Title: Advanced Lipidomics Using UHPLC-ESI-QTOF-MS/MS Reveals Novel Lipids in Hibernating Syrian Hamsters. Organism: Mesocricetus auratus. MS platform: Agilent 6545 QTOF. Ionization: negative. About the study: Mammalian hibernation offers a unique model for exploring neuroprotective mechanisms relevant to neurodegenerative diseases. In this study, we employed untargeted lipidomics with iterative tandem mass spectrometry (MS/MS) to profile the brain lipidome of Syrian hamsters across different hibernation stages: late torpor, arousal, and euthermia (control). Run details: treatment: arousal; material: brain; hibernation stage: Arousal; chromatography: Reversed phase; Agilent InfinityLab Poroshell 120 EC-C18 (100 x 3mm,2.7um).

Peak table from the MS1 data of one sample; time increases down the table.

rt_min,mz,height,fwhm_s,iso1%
6.02,793.502,3.8e3,5,45
6.02,1186.531,7.9e2,5,-
6.02,1104.529,1.3e3,5,-
6.02,965.515,9.3e2,6,54
6.02,421.297,8.8e2,24,-
6.04,566.477,2.0e3,5,42
6.05,168.835,1.1e3,18,-
6.05,792.529,8.8e2,4,-
6.06,719.486,1.1e3,7,51
6.07,551.012,1.1e3,30,-
6.07,699.477,8.7e2,41,-
6.08,455.278,9.7e2,52,-
6.10,804.517,1.1e3,5,59
6.11,915.599,1.1e3,5,84
6.12,936.575,1.7e3,6,72
6.12,449.338,1.2e3,5,32
6.12,1211.543,9.8e2,5,58
6.13,395.313,3.0e3,21,28
6.13,132.922,1.1e3,12,-
6.13,759.565,1.1e3,5,55
6.14,1047.538,3.8e3,6,64
6.14,1129.541,1.7e3,6,70
6.14,1069.519,8.7e2,5,71
6.15,819.517,4.8e3,5,52
6.15,806.541,1.5e3,6,45
6.15,127.076,9.4e2,10,-
6.15,991.530,9.0e2,6,49
6.16,828.479,1.5e3,10,51
6.16,451.329,1.1e3,64,-
6.16,1648.850,9.4e2,6,88
6.17,801.942,5.6e3,5,77
6.17,882.527,3.8e3,10,-
6.17,771.931,3.2e3,6,82
6.17,807.500,2.4e3,11,-
6.17,499.400,1.7e3,5,38
6.17,145.050,1.0e3,7,-
6.17,594.455,8.8e2,8,56
6.17,946.927,7.2e2,7,86
6.17,127.054,3.3e3,10,-
6.17,1566.848,2.1e3,5,97
6.17,1626.868,2.0e3,6,98
6.17,171.065,1.7e3,61,-
6.17,935.936,9.3e2,6,86
6.17,394.317,9.0e2,19,-
6.18,131.034,1.6e3,12,-
6.19,806.497,4.5e3,11,-
6.19,183.102,1.4e3,80,-
6.20,745.501,3.0e3,6,52
6.20,904.509,1.2e3,11,-
6.22,851.504,1.2e3,6,58
6.22,933.506,7.2e2,4,66
6.23,1039.925,7.6e2,163,-
6.24,393.317,7.8e2,42,-
6.25,859.533,1.5e3,7,-
6.26,282.954,7.5e2,62,-
6.27,239.062,2.3e3,7,-
6.27,862.558,1.2e3,8,61
6.27,165.040,1.1e3,6,-
6.27,916.510,2.7e3,5,63
6.28,223.026,3.8e3,6,23
6.28,854.494,2.3e3,13,51
6.28,313.077,1.4e3,5,-
6.28,968.223,1.0e3,5,76
6.28,998.512,9.5e2,6,76
6.30,833.515,4.0e3,12,-
6.30,780.516,1.1e3,4,35
6.31,952.500,2.1e3,6,85
6.31,936.496,1.1e3,16,55
6.31,963.491,9.5e2,8,93
6.32,172.956,7.6e2,14,-
6.34,986.545,1.0e3,5,-
6.35,904.542,3.0e3,5,53
6.35,783.500,1.4e3,12,-
6.35,481.425,9.6e2,23,-
6.35,877.519,8.6e2,6,62
6.35,959.523,8.0e2,5,42
6.36,912.574,2.8e3,6,54
6.36,994.577,8.3e2,6,-
6.37,942.486,2.4e3,6,62
6.37,782.497,3.0e3,12,-
6.37,997.012,1.4e3,173,25
6.38,1013.496,1.2e3,8,95
6.38,139.022,7.3e2,13,-
6.39,931.494,4.8e3,12,89
6.39,983.486,8.0e2,13,62
6.40,942.987,2.5e3,6,58
6.40,804.478,1.0e3,13,-
6.42,779.591,1.2e3,6,54
6.42,148.982,8.3e2,15,-
6.42,842.494,7.7e2,6,54
6.43,806.527,7.1e2,4,-
6.44,760.492,3.4e3,6,43
6.44,551.010,8.2e2,6,-
6.45,860.537,7.4e2,8,-
6.46,733.480,9.8e2,5,61
6.48,379.357,1.2e3,6,41
6.48,758.497,9.0e2,25,-
6.48,446.961,7.3e2,14,-
6.49,771.517,3.3e3,6,49
6.49,972.496,1.2e3,6,109
